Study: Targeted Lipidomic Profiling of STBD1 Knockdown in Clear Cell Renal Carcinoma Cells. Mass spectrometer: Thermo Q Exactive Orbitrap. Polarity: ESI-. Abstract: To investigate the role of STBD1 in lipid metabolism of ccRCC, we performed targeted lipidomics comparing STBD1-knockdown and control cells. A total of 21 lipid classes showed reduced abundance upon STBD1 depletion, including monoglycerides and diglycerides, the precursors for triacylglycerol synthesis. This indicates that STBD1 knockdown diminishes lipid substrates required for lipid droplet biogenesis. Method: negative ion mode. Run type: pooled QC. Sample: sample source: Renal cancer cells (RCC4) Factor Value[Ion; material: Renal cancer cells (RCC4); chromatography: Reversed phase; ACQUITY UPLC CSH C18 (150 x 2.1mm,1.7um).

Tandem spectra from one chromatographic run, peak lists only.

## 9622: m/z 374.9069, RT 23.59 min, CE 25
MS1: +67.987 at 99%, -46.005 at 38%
{76.7165, 0.31};{97.4772, 1.00};{102.9551, 0.95};{105.6552, 0.32};{136.3841, 0.31};{153.8131, 0.31};{174.7119, 0.35};{208.6480, 0.30};{245.6689, 0.39};{359.3642, 0.36}

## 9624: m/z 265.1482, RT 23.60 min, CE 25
{152.8746, 0.13};{265.1479, 1.00}

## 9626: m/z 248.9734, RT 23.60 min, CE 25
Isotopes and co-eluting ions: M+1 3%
{112.9843, 0.01};{248.9732, 1.00}

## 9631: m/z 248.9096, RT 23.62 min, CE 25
{112.9844, 1.00}

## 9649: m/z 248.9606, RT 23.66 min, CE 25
{112.9843, 1.00}

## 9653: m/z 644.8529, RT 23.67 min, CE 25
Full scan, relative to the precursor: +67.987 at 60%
{76.9673, 0.26};{200.2421, 0.31};{304.9136, 1.00};{514.1111, 0.29};{577.0568, 0.34}

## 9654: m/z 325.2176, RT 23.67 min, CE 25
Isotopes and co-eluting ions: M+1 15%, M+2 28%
{86.2045, 0.24};{285.6401, 0.17};{325.2170, 1.00}

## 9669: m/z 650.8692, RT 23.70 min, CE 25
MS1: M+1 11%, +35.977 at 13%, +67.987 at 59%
{174.9554, 0.96};{242.9443, 1.00};{279.0412, 0.25};{310.9319, 0.33};{350.6882, 0.34};{537.3875, 0.30}

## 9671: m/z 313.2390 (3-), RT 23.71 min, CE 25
{75.0066, 0.94};{97.4759, 0.28};{114.9348, 0.84};{128.1576, 0.28};{168.7267, 0.31};{194.0029, 0.27};{244.8971, 0.78};{248.9733, 0.65};{313.2374, 0.76};{329.8198, 0.25};{438.8399, 0.26};{499.9714, 0.26};{575.8440, 1.00};{767.0316, 0.25}

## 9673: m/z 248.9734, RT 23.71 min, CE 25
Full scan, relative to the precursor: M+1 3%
{112.9844, 0.01};{248.9732, 1.00}

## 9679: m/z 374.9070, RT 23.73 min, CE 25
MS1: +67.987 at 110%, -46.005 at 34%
{97.4753, 0.33};{102.9549, 1.00};{147.6829, 0.25};{173.3291, 0.27};{238.8777, 0.38}

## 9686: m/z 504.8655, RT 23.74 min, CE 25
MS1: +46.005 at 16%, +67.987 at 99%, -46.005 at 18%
{161.0491, 0.60};{164.9263, 1.00};{191.0543, 0.60};{242.9435, 0.68};{324.0958, 0.65}

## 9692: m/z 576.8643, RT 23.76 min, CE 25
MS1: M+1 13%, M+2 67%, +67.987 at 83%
{97.4739, 0.39};{97.4796, 1.00};{102.2823, 0.38};{176.2030, 0.42};{304.9147, 0.67};{306.4141, 0.51}

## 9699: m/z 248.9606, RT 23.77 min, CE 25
{112.9843, 1.00}

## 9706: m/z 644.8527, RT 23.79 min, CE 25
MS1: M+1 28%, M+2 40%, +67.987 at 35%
{183.1762, 0.16};{304.9138, 1.00};{381.2030, 0.16};{408.0928, 0.16};{434.2277, 0.15};{434.3561, 0.15};{514.4261, 0.18};{535.9956, 0.17};{575.8160, 0.56}

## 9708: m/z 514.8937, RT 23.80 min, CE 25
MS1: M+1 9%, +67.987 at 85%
{89.5177, 0.16};{97.4764, 0.35};{132.4231, 0.18};{133.2121, 0.17};{172.9074, 0.16};{174.9560, 1.00};{242.9432, 0.69}

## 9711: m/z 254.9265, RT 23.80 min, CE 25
{86.8913, 0.06};{186.9399, 1.00};{193.1602, 0.07}

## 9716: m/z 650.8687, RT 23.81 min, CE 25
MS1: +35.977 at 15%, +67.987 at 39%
{103.0490, 0.19};{112.9839, 0.20};{156.0429, 0.19};{174.9554, 0.65};{242.9427, 1.00};{281.0147, 0.18};{310.9319, 0.30};{357.2909, 0.20};{389.3291, 0.19};{602.9410, 0.24}

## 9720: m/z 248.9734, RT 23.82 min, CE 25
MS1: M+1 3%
{112.9844, 0.01};{248.9732, 1.00}

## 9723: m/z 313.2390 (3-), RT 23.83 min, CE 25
{75.0070, 0.67};{97.4759, 0.55};{97.4818, 0.45};{114.9347, 0.36};{143.9774, 0.28};{220.4207, 0.27};{244.8983, 0.96};{248.9731, 0.60};{261.6300, 0.25};{313.2382, 1.00};{387.0226, 0.29};{410.2198, 0.31};{454.8167, 0.26};{747.6608, 0.30}

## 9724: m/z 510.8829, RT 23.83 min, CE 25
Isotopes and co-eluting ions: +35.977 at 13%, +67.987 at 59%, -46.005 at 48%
{96.0831, 1.00};{102.9554, 1.00};{249.8111, 0.77};{349.1395, 0.79};{418.2562, 0.82};{507.4010, 0.81}

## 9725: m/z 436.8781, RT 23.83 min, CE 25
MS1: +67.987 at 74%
{105.0449, 0.37};{164.9263, 1.00};{299.0472, 0.45};{300.9050, 0.46}

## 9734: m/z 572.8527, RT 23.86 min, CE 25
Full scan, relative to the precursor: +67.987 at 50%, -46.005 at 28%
{108.1424, 0.71};{500.5109, 0.98};{554.6331, 1.00};{569.3796, 0.95}

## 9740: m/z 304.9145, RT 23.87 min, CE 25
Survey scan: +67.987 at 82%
{95.9887, 0.07};{121.1067, 0.09};{146.9602, 0.21};{174.9554, 1.00};{204.9998, 0.09};{224.0803, 0.08};{224.8596, 0.08}

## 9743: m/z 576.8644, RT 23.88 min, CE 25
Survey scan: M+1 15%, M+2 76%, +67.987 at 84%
{107.9940, 0.26};{145.1052, 0.29};{196.8525, 0.24};{231.7884, 0.23};{304.9141, 1.00};{355.7840, 0.25};{384.4559, 0.26};{511.1755, 0.24};{522.0403, 0.29};{530.7388, 0.34}

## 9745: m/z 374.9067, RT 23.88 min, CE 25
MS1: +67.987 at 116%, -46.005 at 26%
{86.4307, 0.35};{95.2112, 0.34};{97.4783, 0.35};{102.9548, 1.00};{113.2257, 0.34};{113.9350, 0.35};{139.6381, 0.32};{181.6198, 0.30};{226.4868, 0.31};{276.1932, 0.29}

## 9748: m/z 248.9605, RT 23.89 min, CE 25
{112.9842, 1.00}

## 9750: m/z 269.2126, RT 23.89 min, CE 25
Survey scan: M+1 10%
{80.0946, 0.09};{140.9311, 0.09};{149.9929, 0.10};{162.1528, 0.09};{269.2125, 1.00}

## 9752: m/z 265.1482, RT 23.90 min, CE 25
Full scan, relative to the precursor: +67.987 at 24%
{78.8636, 0.09};{93.7388, 0.09};{97.4805, 0.24};{116.4881, 0.10};{117.6191, 0.10};{117.9859, 0.09};{175.6240, 0.10};{216.6786, 0.10};{219.2326, 0.10};{265.1477, 1.00}

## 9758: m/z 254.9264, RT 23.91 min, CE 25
{78.9574, 0.09};{186.9398, 1.00}
